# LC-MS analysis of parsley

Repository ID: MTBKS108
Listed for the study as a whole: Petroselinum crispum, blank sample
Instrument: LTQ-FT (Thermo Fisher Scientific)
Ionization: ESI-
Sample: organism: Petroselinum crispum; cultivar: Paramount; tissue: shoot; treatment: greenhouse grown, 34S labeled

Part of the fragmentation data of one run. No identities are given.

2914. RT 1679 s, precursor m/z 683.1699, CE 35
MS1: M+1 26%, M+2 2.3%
(639.0769 100), (664.1723 68), (553.5109 66), (508.9990 53), (653.2415 51), (399.3381 41), (582.7664 37), (416.2330 34), (443.1976 31), (664.8043 28), (525.9962 27), (444.3853 23), (581.1951 22), (651.3139 21), (345.8854 19), (460.9771 19), (350.2661 18), (494.1285 17)

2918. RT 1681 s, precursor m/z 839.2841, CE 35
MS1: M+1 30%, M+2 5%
(443.2739 100), (795.4401 91), (532.4806 35), (359.3912 35), (707.3422 27), (747.1169 26), (637.2839 25), (475.0561 23), (404.3827 19), (599.3231 19), (483.1000 17), (693.6076 16), (777.7327 12)

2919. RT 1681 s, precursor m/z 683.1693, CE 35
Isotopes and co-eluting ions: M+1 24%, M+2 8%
(378.2087 100), (639.3654 95), (665.2349 85), (647.1061 84), (621.8624 66), (442.9191 56), (638.3980 44), (507.0688 41), (277.1669 40), (402.9998 40), (664.2072 37), (487.0716 35), (595.4517 35), (449.2775 29), (545.3546 29), (462.2833 28), (480.3707 27), (418.4698 26)

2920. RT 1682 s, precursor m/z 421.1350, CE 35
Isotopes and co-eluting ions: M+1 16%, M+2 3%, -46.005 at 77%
(375.0124 100), (301.1626 28), (356.9635 25), (377.1754 15), (326.6611 10), (376.0108 9), (403.2668 6), (347.1716 6), (310.9979 6), (143.1564 6), (341.1069 5), (359.4435 5), (335.0656 4), (404.7912 4), (364.9847 3), (260.7948 3), (274.1678 3), (123.1549 3)

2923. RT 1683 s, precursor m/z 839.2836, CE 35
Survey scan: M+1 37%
(621.4977 100), (817.0928 58), (443.1396 49), (507.0695 48), (540.3142 36), (373.1933 32), (723.2693 31), (757.3732 30), (808.0572 27), (370.7074 25), (749.3126 23), (493.0436 22), (497.4888 21), (820.3584 19), (291.2549 19), (795.3620 18), (359.2810 18), (662.5960 16)

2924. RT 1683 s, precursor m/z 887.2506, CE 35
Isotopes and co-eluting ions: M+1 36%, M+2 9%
(443.2714 100), (857.5663 60), (619.2388 35), (535.1840 33), (711.4871 27), (868.4470 24), (843.1417 18), (500.1081 18), (604.4135 18), (549.3160 16), (368.3125 15), (797.5512 13), (839.2826 12), (863.7180 11), (851.3444 11), (463.1293 11), (497.3656 10), (869.4765 8)

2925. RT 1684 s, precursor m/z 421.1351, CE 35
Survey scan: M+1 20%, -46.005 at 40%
(374.9985 100), (301.0749 36), (403.0858 31), (326.8978 22), (335.1235 18), (373.4588 17), (195.1604 15), (293.0666 15), (257.2536 14), (306.1879 13), (356.9306 11), (378.1465 8), (211.2064 8), (376.0995 8), (285.3497 8), (320.0558 5), (325.7376 5), (152.8831 4)

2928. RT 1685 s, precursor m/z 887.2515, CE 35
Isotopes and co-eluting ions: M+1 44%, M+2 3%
(443.3154 100), (767.0164 34), (630.2993 27), (769.1393 25), (657.0301 20), (490.2696 20), (851.6015 19), (647.4341 16), (849.7536 14), (497.2354 14), (625.0676 9), (869.2128 9), (702.2575 9), (315.2097 9), (835.3034 7)

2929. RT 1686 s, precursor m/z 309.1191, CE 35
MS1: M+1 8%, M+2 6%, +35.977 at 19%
(237.1926 100), (217.1942 31), (179.0013 29), (224.9763 20), (145.1419 15), (245.0435 15), (160.9283 12), (263.1121 11), (291.1611 11), (112.9913 10), (129.0411 9), (146.0621 9), (243.0355 7), (249.2185 6), (100.9549 5), (273.2545 5), (143.0027 5), (289.9994 5)

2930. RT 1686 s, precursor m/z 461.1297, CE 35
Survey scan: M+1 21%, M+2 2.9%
(417.1974 100), (443.2566 18), (285.0861 15), (161.0474 5)

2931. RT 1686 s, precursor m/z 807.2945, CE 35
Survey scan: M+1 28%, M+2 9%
(766.3716 100), (443.1690 85), (748.0967 77), (564.9453 71), (688.3483 61), (570.2776 45), (610.1327 42), (767.1804 30), (653.2581 30), (685.3553 29), (587.2956 27), (354.8676 20), (527.8609 20), (645.2412 17), (346.1302 16), (257.0269 16), (443.9758 14), (398.3767 12)

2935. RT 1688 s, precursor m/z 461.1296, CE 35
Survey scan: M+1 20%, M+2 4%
(417.1901 100), (285.0570 18), (443.1687 17), (160.9710 4)

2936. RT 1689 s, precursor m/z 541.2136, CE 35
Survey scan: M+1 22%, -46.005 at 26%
(495.1583 100), (523.2469 5), (411.0742 2)

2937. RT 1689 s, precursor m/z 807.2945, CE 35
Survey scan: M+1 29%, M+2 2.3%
(748.3261 100), (726.0645 62), (772.1617 56), (766.2974 50), (688.3393 33), (444.5007 24), (428.1908 23), (790.1761 21), (764.2679 20), (686.8823 20), (382.1505 18), (676.6172 17), (749.2767 17), (505.4189 16), (329.7686 13), (275.1890 12), (691.2493 12), (689.3682 10)

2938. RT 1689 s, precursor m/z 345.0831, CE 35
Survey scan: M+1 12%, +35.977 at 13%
(213.0361 100), (139.0013 29), (207.0185 10), (163.0367 9), (193.0817 5), (285.0858 3), (327.1928 3), (183.0251 3), (298.0225 3), (299.0919 2)

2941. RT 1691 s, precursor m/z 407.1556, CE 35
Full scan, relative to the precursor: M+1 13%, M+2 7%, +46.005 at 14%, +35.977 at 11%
(361.1668 100), (331.1396 15), (389.3754 11), (362.9812 10), (293.2523 6), (233.1305 5), (199.0198 5), (273.2720 5), (347.2598 4), (352.9481 4), (334.2436 3), (362.1329 3), (245.1584 3), (197.0440 3), (377.0329 2)

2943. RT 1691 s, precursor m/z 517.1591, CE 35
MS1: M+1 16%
(499.2101 100), (323.2023 22), (481.1205 7), (419.2671 4), (305.0419 3), (307.1268 2)

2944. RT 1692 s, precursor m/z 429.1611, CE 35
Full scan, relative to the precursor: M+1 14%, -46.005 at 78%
(383.2228 100), (293.1744 29), (411.0475 14), (232.9670 11), (345.0976 8), (267.1840 8), (191.2002 7), (160.9764 7), (296.9919 6), (124.9711 6), (369.0329 5), (385.1849 4), (341.2821 4), (398.3727 4), (414.1119 3), (393.2556 3), (148.9407 2), (339.3034 2)

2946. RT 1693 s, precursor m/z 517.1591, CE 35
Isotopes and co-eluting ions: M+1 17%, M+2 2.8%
(499.2015 100), (323.1249 16), (481.2103 8), (419.2303 4), (305.1470 4), (437.1009 3), (307.1165 2)

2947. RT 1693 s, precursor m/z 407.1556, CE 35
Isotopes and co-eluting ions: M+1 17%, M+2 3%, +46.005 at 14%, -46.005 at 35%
(361.1098 100), (331.0982 13), (343.2422 10), (363.2672 8), (389.3277 7), (323.1388 3), (324.9991 3), (293.2969 3), (255.2804 3), (199.0782 3), (244.9727 3), (273.1185 2), (302.1080 2), (376.9508 2), (160.9951 2), (309.1684 2), (362.0896 2)

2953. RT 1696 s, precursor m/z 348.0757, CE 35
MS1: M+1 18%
(167.8215 100), (123.9779 42), (301.1455 25), (178.9572 21), (302.2919 13), (143.0305 12), (160.9265 9), (215.1266 6), (296.1209 5), (314.1082 5), (113.0582 4), (214.2333 4), (261.1964 4), (119.0244 4), (125.1260 4), (212.9631 3), (330.2386 3), (233.2813 2)

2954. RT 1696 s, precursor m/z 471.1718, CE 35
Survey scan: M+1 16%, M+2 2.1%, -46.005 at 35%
(367.1900 100), (453.2581 93), (411.2485 78), (425.0500 75), (295.2595 61), (339.2319 55), (391.1326 32), (174.9238 28), (342.2305 22), (351.1774 21), (426.4754 21), (399.3942 21), (333.3822 20), (427.3560 18), (161.0578 17), (423.2628 15), (361.3396 14), (157.1646 13)

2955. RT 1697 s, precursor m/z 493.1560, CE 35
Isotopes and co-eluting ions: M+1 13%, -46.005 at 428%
(285.1020 100), (475.0690 35), (331.1477 14), (449.2186 14), (255.1290 13), (447.1980 11), (273.0384 8), (403.1871 7), (373.2172 7), (367.2332 7), (462.0265 5), (377.0275 5), (417.1997 5), (210.1018 5), (365.9027 4), (372.3745 4), (378.3736 4), (361.1838 4)

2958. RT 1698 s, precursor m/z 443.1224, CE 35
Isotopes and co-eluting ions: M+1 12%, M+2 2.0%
(425.1398 100), (251.1682 8), (407.1836 4), (156.9802 4), (175.0024 3), (363.1453 2), (383.2608 2)

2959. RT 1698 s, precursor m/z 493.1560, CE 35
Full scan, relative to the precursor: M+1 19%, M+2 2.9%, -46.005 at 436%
(285.0746 100), (449.1206 14), (446.2333 10), (475.4658 10), (373.0587 9), (474.7649 7), (403.2610 6), (377.0040 5), (447.1172 5), (325.3913 5), (450.2614 3), (315.0917 3), (409.1706 3), (331.2439 3), (457.1467 2), (435.2945 2), (426.4823 2), (371.3154 2)

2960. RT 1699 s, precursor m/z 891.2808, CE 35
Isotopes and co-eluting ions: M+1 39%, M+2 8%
(443.0873 100), (539.6908 70), (669.2800 46), (785.3318 36), (517.1381 36), (871.1569 33), (752.0563 30), (740.6783 26), (831.4592 24), (500.2733 21), (786.9811 19), (391.2763 18), (670.4286 18), (449.2104 16)

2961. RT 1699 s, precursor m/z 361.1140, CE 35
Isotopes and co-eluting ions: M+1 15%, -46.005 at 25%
(315.0336 100), (346.1912 47), (297.0825 35), (178.9174 33), (343.1265 26), (161.1562 16), (112.9143 15), (271.0618 11), (316.9578 10), (168.9539 10), (198.0716 9), (260.7794 9), (301.0149 8), (142.9298 7), (119.1130 6), (292.9030 5), (128.9397 4), (151.1764 4)

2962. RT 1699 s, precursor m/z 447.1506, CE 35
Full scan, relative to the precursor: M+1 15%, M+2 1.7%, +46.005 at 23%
(430.1843 100), (293.1708 23), (294.1942 21)

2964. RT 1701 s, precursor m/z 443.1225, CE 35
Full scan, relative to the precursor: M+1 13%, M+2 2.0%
(425.1389 100), (251.0608 9), (156.9339 3), (363.2352 3), (407.2536 3), (175.0225 3), (383.2403 2)

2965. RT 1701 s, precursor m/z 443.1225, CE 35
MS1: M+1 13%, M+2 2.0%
(425.2252 100), (426.1802 90), (251.0973 12), (157.0074 6), (357.0848 5), (252.1252 4), (175.0499 4), (407.2113 4), (249.1190 3), (363.0686 3), (383.1834 3), (408.2615 2), (233.0421 2), (384.1472 2)

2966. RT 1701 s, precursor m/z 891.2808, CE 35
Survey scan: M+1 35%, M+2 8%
(443.2789 100), (873.4799 57), (499.7961 54), (808.6090 49), (709.1158 41), (872.5881 32), (509.2533 30), (500.6853 21), (685.5888 20), (762.2719 20), (787.3922 20), (669.1448 19), (625.3758 19), (813.5047 17), (568.2430 16), (755.6957 14), (466.9975 14), (447.0178 12)

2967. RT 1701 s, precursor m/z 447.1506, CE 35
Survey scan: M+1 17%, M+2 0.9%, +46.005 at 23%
(430.2745 100), (294.1670 29), (293.0718 20), (429.6558 12), (354.1924 4)

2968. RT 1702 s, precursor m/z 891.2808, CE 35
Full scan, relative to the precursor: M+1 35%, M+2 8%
(446.1649 100), (443.0417 95), (874.3244 86), (698.4012 31), (562.1796 31), (760.0128 27), (869.5939 24), (448.1346 24), (771.3351 23), (855.9288 18), (759.3757 14), (569.8121 14)

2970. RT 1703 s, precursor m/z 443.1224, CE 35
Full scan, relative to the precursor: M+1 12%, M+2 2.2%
(426.1617 100), (425.3543 21), (357.2565 10), (252.0892 6), (251.1485 5), (408.1682 5), (156.9249 4), (364.1429 2), (384.2229 2), (175.0565 2)

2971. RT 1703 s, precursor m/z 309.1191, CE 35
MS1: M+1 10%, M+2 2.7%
(265.2058 100), (146.0679 12), (217.2195 10), (245.2216 4), (267.2460 4), (293.2202 3)

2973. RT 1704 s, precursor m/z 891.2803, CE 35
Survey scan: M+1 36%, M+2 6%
(874.2047 100), (624.1594 75), (557.4491 66), (518.0250 61), (832.7315 56), (466.4899 46), (562.3218 44), (444.4083 19), (707.2197 19)

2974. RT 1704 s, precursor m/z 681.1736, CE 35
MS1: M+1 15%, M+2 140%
(465.1862 100), (634.7441 78), (596.7068 76), (471.2021 59), (416.2017 49), (661.2454 45), (580.0461 45), (604.5574 44), (535.2991 42), (443.1107 37), (663.4456 37), (519.5016 35), (283.2407 28), (500.5922 28), (613.3061 27), (428.1597 27), (601.4269 25), (494.3440 25)

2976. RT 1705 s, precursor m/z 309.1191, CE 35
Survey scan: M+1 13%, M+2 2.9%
(265.2179 100), (217.2185 14), (146.0323 10), (245.2789 4), (293.2609 3), (267.1013 3), (243.0844 2)

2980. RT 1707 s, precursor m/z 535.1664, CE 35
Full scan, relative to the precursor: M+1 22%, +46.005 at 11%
(517.1658 100), (345.1063 39), (451.1438 31), (469.1429 18), (503.1772 13), (475.2991 13), (488.9930 13), (172.9283 12), (455.0165 11), (483.1699 10), (417.1108 10), (472.9137 10), (439.1138 9), (491.1451 9), (178.9882 8), (447.1608 8), (501.0278 8), (355.2485 7)

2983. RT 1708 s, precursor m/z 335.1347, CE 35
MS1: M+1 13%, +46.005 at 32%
(118.9839 100), (112.9607 87), (317.0927 69), (100.9772 62), (143.1565 61), (155.0269 54), (289.0225 51), (173.0904 43), (160.8999 38), (179.0385 31), (130.8260 31), (148.9392 15), (275.1409 12), (247.3011 10), (225.0421 9), (291.0828 9), (125.0304 8), (293.1763 8)

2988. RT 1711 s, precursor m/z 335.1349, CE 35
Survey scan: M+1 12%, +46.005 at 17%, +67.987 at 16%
(118.9859 100), (112.9778 67), (100.9936 48), (179.0894 47), (142.9159 45), (317.1036 45), (155.0583 36), (173.1437 30), (131.0453 24), (160.9986 21), (149.0554 11), (289.0968 9), (274.9873 9), (125.0516 6), (99.0128 4), (111.0372 4), (307.9437 4), (137.0365 4)

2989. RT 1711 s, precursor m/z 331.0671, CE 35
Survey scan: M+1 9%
(313.1569 100), (167.9632 50), (169.0256 16), (125.0821 12), (167.0886 10), (211.0578 7), (149.9526 6), (287.0945 4), (285.0862 2)

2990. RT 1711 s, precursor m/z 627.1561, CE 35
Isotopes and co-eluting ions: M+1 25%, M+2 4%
(507.1779 100), (417.2116 50), (387.2540 41), (609.1377 34), (447.1714 28), (537.1996 24), (489.1976 24), (519.2598 18), (399.1719 5), (591.2791 5), (429.1100 5), (325.1558 4), (265.1516 3), (385.2811 3), (471.1605 3), (505.2292 3), (363.0231 3), (383.3718 3)

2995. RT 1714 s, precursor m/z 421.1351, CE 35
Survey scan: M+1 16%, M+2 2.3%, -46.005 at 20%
(374.9988 100), (357.0918 27), (327.0805 18), (301.1058 8), (333.2860 4), (195.1195 4), (403.1361 3)

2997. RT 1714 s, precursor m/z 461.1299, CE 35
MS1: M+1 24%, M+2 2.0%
(301.1805 100), (427.2169 90), (445.2094 74), (343.2263 62), (418.2755 40), (168.9727 25), (417.0547 23), (235.0932 20), (419.2984 16), (331.2065 13), (444.1679 13), (151.0101 12), (216.9943 9), (271.0266 9), (285.3275 7), (193.0771 6), (283.1922 6), (236.8765 4)

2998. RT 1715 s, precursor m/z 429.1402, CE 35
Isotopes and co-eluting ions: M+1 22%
(293.1124 100), (233.0818 16), (191.0220 9), (383.1973 8), (125.0321 7), (149.0641 6), (411.2902 2)

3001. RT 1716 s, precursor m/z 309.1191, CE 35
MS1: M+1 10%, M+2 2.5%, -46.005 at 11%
(263.1319 100), (178.9910 7), (291.1876 6), (112.9518 5), (217.1410 4), (237.1464 4), (219.1924 3), (118.9003 3), (101.0476 3), (181.0380 3), (146.1797 2)

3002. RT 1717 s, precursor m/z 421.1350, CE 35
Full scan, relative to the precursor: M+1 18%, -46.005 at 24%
(375.0016 100), (326.9728 23), (357.1230 19), (377.1997 9), (403.2730 7), (356.3523 6), (195.0894 4), (335.1480 3), (250.9222 2)

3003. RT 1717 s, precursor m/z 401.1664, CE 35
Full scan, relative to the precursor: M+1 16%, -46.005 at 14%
(355.1999 100), (265.0114 74), (325.0480 53), (239.1554 5), (382.6632 4), (315.1085 3), (357.3081 3), (341.1440 2)

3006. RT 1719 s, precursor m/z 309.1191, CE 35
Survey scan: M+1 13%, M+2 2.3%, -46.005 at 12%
(263.0894 100), (100.9043 4), (119.0760 3), (179.0152 3), (217.2532 3), (113.0561 3), (161.0930 3), (237.0820 3), (290.9641 2)

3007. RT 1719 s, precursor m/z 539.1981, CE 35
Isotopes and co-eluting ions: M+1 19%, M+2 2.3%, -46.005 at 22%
(495.3077 100), (497.1714 18), (523.2376 8), (471.1000 6), (505.1689 5), (427.3511 4), (531.8978 4), (453.1926 4), (487.0379 3), (510.9190 3), (489.2505 2), (461.1787 2), (412.2539 2)

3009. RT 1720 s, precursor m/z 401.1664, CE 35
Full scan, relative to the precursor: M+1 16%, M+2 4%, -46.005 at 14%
(355.1236 100), (265.0689 42), (324.9378 36), (239.1319 8), (356.9194 3), (383.0609 3), (249.2794 3)

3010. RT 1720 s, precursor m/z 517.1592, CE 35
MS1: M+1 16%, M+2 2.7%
(500.3144 100), (499.3254 24), (324.2230 12), (482.2929 8), (323.3150 7), (481.5046 4), (288.1156 4), (306.3203 3), (290.3014 3), (308.0801 3), (464.1920 2), (420.0695 2), (458.1234 2)

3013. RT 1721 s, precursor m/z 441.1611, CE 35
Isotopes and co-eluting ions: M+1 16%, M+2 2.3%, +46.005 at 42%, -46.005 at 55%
(395.2343 100), (156.8768 31), (309.0796 26), (423.3456 22), (351.0763 17), (381.4515 13), (403.2279 10), (309.6986 10), (264.9363 9), (278.0577 8), (393.1758 8), (245.0752 8), (299.1624 8), (279.0518 7), (415.3391 6), (310.3077 6), (131.0963 5), (379.2585 5)

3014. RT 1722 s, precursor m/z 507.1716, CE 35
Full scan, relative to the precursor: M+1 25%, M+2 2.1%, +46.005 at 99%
(459.1617 100), (489.0919 74), (293.1029 62), (471.2398 15), (233.0757 8), (191.1306 4), (461.1617 3), (417.0118 3)

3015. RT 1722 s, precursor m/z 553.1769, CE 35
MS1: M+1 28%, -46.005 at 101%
(507.2639 100), (535.2039 22), (506.6596 14), (493.3737 11), (534.4131 11), (511.4711 10), (447.2525 8), (467.1744 8), (509.2032 8), (285.8652 7), (397.2310 6), (191.1847 6), (433.9792 5), (216.8421 4), (508.1789 4), (366.8541 4), (519.4432 4), (415.0878 4)

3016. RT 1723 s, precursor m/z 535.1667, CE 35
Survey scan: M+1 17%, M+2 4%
(517.0818 100), (475.1259 51), (345.1730 44), (417.2730 36), (179.1809 21), (473.1912 19), (337.0482 18), (451.2283 17), (469.2862 16), (407.3001 15), (173.0031 11), (293.2195 10), (513.4412 10), (489.1942 9), (174.9601 9), (501.1700 8), (355.1846 7), (363.3190 7)

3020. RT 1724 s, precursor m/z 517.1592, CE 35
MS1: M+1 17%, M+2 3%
(499.1933 100), (323.1851 21), (481.3156 10), (471.2144 7), (305.1115 5), (419.1293 3), (306.9828 3), (457.1476 2), (157.0238 2), (175.0034 2)

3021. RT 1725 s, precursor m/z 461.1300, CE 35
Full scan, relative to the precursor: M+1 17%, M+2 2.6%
(417.1447 100), (443.1473 20), (285.2042 13), (160.9913 4), (414.2417 2)

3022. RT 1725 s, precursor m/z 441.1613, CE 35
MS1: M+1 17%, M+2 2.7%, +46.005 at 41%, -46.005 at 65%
(423.1244 100), (395.1234 87), (397.1539 48), (279.1784 43), (160.9492 21), (353.0179 13), (354.8974 11), (403.0342 10), (215.1137 10), (381.0377 10), (351.1948 9), (379.3377 9), (235.2121 9), (373.2425 9), (421.3174 7), (145.0083 6), (156.0592 6), (236.8069 6)

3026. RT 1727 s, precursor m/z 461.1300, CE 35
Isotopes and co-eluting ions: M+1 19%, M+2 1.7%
(417.1660 100), (443.2373 20), (285.0622 13), (160.9897 5)

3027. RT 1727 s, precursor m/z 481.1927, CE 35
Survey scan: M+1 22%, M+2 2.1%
(463.2552 100), (360.9932 75), (363.1198 53), (178.8896 45), (401.4845 20), (445.2418 16), (446.3264 16), (391.1417 15), (301.1097 13), (427.0336 13), (357.2278 12), (371.0712 12), (464.0053 11), (394.6629 9), (257.2151 9), (415.0883 8), (143.0588 8), (421.2477 8)

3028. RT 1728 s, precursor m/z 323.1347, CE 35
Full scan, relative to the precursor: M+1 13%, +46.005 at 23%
(142.8780 100), (179.0352 89), (305.2436 68), (161.0529 63), (118.9485 63), (112.9043 59), (263.0896 44), (101.0462 32), (293.1717 31), (130.9600 31), (218.9873 16), (148.9200 14), (261.2207 9), (125.0212 9), (279.0016 8), (308.3230 8), (277.1314 7), (115.1479 6)

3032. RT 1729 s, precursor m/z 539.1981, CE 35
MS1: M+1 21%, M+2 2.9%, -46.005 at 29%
(495.1977 100), (497.2036 6), (471.2738 4), (523.1747 4), (493.4269 2), (511.5534 2)

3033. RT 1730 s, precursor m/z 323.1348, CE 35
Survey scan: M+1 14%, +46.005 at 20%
(142.9126 100), (179.0354 96), (160.9465 69), (118.9163 58), (263.0376 48), (113.0287 45), (305.2402 45), (293.0371 28), (100.9142 20), (131.0829 13), (219.0353 12), (148.9633 11), (281.0211 11), (125.0512 7), (295.1901 6), (210.9625 5), (304.3567 5), (233.1830 5)

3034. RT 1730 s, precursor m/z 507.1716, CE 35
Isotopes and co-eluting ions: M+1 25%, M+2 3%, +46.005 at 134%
(459.1701 100), (489.0831 72), (293.1352 47), (471.2084 14), (233.1516 4), (461.1686 3)

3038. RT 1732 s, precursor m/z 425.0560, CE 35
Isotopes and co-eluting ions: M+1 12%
(200.9881 100), (263.0558 98), (216.9922 35), (343.0580 13), (244.9957 11), (262.1456 8), (181.0160 7), (379.2750 6), (261.0477 6), (199.0657 5), (344.1480 2), (243.0073 2), (380.9795 2)

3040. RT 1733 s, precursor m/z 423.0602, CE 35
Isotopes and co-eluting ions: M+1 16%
(260.9706 100), (199.0027 94), (215.0458 38), (242.9200 14), (343.1201 14), (376.0797 7), (181.1288 6), (308.2564 5), (375.3029 3), (163.0963 3), (118.9997 3), (379.1761 2), (303.0742 2)

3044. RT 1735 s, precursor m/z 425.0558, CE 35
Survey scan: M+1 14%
(263.1035 100), (200.9628 88), (217.0700 32), (244.8738 16), (343.1527 11), (181.0414 8), (261.9452 6), (199.2176 6), (261.0070 6), (200.0353 5), (379.1502 4), (163.1283 3), (381.1923 2)

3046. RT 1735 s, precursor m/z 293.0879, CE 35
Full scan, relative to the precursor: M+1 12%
(233.1512 100), (125.0068 80), (130.9239 49), (149.0799 39), (161.0617 32), (191.1236 31), (248.9064 30), (275.0424 15), (205.1400 14), (173.0534 13), (100.8949 13), (129.1353 10), (246.9052 10), (98.9768 9), (118.9981 9), (144.9011 8), (251.1812 7), (265.3105 7)

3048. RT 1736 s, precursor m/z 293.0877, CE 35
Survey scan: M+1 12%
(232.9902 100), (124.9697 71), (191.1176 53), (130.8836 38), (148.9947 26), (100.9784 17), (98.8855 15), (161.0576 14), (204.9873 9), (143.1122 9), (173.0999 8), (249.2552 8), (113.0730 8), (265.0267 8), (275.0918 7), (277.8929 7), (162.9722 6), (147.1758 5)

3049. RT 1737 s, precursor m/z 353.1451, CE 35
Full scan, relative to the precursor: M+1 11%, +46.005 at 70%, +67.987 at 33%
(221.0875 100), (161.0461 10), (335.1920 5), (112.9657 3), (158.9672 2)

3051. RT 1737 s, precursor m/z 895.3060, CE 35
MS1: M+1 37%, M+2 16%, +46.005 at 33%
(828.8491 100), (805.3147 56), (877.4513 46), (878.1625 38), (699.4202 35), (447.3228 31), (504.7991 21), (689.6145 18), (864.0473 17)

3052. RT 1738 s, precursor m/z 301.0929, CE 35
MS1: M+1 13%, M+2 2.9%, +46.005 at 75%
(160.9959 100), (168.9473 71), (138.9026 69), (181.1178 25), (283.0813 22), (101.0382 22), (113.0061 16), (223.0910 15), (124.0248 14), (238.9922 10), (265.1071 9), (158.9573 9), (271.2343 8), (269.1278 8), (164.9555 8), (193.1495 5), (142.9170 5), (124.9857 4)
